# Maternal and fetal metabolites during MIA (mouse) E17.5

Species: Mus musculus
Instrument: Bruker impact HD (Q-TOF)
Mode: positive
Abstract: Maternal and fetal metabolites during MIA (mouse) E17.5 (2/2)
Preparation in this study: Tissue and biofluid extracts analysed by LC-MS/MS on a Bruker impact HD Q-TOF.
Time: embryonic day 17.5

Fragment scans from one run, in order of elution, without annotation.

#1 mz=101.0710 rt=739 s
strong (>30%): 101.071
weak (<5%): 85.408

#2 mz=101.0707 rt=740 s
strong (>30%): 101.071
medium (5-30%): 98.009

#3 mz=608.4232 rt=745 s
strong (>30%): 608.419
weak (<5%): 606.565 605.598 605.555 605.396 605.318 605.285 529.873 517.857 437.217 430.284 407.238 327.328 322.077 300.298 221.118 137.055 135.967

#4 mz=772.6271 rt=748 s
strong (>30%): 754.613 264.269
medium (5-30%): 770.669 769.596 769.555 755.622 631.571 628.539 627.539 593.569 592.574 575.556 574.560 562.572 282.273 266.281 265.275 113.069

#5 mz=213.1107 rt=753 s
strong (>30%): 213.111 130.086
medium (5-30%): 185.103 170.194 169.078 145.038 131.088 86.096

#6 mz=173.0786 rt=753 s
strong (>30%): 173.079
medium (5-30%): 149.940

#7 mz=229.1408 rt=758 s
strong (>30%): 229.142
medium (5-30%): 189.110 187.995 167.066 164.970 163.961 149.094 142.990 131.057 119.972
weak (<5%): 188.201

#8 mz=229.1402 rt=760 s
strong (>30%): 229.139
medium (5-30%): 211.142 186.989 168.069 161.023 158.083 148.086 127.085 124.080 119.977 80.948
weak (<5%): 184.888

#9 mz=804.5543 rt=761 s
strong (>30%): 804.548 184.074
medium (5-30%): 746.482 745.485 622.492 621.485
weak (<5%): 802.563 747.481

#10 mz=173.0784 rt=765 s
strong (>30%): 173.078
medium (5-30%): 149.961 131.928 87.041

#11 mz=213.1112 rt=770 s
strong (>30%): 213.112 130.085
medium (5-30%): 170.944 84.082

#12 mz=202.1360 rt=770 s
strong (>30%): 202.133 120.055
medium (5-30%): 177.980 135.004 134.069 82.944

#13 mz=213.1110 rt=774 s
strong (>30%): 213.110 130.087
medium (5-30%): 170.195 84.083 83.088
weak (<5%): 137.055 132.087 131.087

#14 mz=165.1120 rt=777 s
strong (>30%): 165.113
medium (5-30%): 148.087 148.063 145.955 126.067 124.086 123.096 121.092
weak (<5%): 124.991 85.041 80.948

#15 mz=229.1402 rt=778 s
strong (>30%): 229.143 186.984
medium (5-30%): 170.152 163.964 147.959 141.001 136.064 130.084 118.969 115.964 83.086
weak (<5%): 212.101 102.967

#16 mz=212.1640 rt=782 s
strong (>30%): 212.166 130.087
medium (5-30%): 194.065 170.188 156.094 153.127 131.092 101.072 82.944
weak (<5%): 145.041

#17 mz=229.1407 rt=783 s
strong (>30%): 229.141
medium (5-30%): 211.122 189.114 184.884 148.958 148.082 130.086 129.971 127.973 119.973 119.956

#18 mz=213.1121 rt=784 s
strong (>30%): 213.113 130.086
medium (5-30%): 194.121 174.099 171.185 170.187 159.086 156.158 154.054 153.161 131.929

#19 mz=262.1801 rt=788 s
strong (>30%): 262.177
medium (5-30%): 238.881 233.904 189.087 162.060 161.093 135.002 80.944
weak (<5%): 256.888 244.129 237.996 234.903 205.068 176.140 151.111 123.055

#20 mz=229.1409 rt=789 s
strong (>30%): 229.141
medium (5-30%): 187.941 186.981 164.962 163.002 149.072 119.976 118.965 117.068 90.978
weak (<5%): 181.975 170.069 163.098 147.127

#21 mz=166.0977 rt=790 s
strong (>30%): 166.100 124.089
medium (5-30%): 125.090 125.072 122.081 111.090 83.061

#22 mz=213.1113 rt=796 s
strong (>30%): 213.112 130.085
medium (5-30%): 194.951 183.906 170.191 160.106 156.070 145.044 97.100 95.085 84.077

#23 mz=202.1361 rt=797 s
strong (>30%): 202.134
medium (5-30%): 179.982 178.087 159.976 157.984 150.977 146.086 133.977 122.055 121.065 120.058 80.946

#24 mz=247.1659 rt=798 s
strong (>30%): 247.164 124.087
medium (5-30%): 230.151 206.127 206.034 205.108 187.006 181.971 165.106 151.109 148.088 135.958 117.959 80.949 78.959

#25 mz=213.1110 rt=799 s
strong (>30%): 213.113 130.086
medium (5-30%): 170.199 170.178 154.054 153.166 147.115 131.088 118.053 98.094 93.072

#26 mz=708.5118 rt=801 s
strong (>30%): 708.513 664.457 663.454 607.394 551.322 495.265 439.201 383.143
medium (5-30%): 705.446 705.400 665.461 608.389 588.532 552.329 496.272 384.145 327.075 184.076

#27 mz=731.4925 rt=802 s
strong (>30%): 687.443 686.444 184.073
medium (5-30%): 731.495 727.976 689.444 688.444 495.273
weak (<5%): 729.564 728.523 685.440 667.110 663.454

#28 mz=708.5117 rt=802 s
strong (>30%): 708.511 663.450 607.391 551.330 495.268 439.204
medium (5-30%): 705.469 665.447 664.452 608.391 589.535 552.329 496.272 440.205 383.139 327.078 251.043 184.072

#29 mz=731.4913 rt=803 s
strong (>30%): 687.441 686.438 184.073
medium (5-30%): 731.489 727.973 688.440

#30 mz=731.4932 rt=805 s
strong (>30%): 687.441 686.440
medium (5-30%): 731.490 689.441 688.449 663.455 184.073
weak (<5%): 685.435 607.388
